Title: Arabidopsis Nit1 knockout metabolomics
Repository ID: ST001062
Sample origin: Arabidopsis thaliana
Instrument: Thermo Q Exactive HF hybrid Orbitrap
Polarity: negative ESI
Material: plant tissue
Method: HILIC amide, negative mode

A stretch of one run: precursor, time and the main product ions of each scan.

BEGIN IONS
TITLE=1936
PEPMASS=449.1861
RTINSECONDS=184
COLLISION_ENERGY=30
61.9870 100
62.9841 2
END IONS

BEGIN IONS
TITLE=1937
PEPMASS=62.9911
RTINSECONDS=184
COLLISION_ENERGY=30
62.9841 100
62.9908 30
END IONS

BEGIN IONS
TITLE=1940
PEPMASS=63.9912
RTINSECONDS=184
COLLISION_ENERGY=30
63.9913 100
END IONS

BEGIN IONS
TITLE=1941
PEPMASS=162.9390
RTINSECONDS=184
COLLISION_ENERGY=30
61.9870 100
116.9198 9
END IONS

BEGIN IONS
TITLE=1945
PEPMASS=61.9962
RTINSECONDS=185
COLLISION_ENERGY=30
61.9870 100
END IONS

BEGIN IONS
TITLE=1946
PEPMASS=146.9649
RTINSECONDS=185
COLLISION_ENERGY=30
61.9870 100
END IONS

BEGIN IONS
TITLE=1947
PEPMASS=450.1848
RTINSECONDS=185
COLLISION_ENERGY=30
61.9870 100
62.9840 2
63.9912 12
146.9649 3
END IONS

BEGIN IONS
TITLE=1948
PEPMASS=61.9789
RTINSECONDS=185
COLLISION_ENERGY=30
61.9870 100
END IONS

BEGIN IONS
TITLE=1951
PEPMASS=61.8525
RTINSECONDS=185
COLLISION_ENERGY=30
61.9870 100
END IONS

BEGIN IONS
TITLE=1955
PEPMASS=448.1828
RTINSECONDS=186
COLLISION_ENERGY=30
61.9870 100
END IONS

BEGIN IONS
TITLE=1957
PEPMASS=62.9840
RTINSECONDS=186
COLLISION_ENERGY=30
62.9841 100
62.9910 30
END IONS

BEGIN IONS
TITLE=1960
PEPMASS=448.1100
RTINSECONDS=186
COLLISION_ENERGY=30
61.9870 100
END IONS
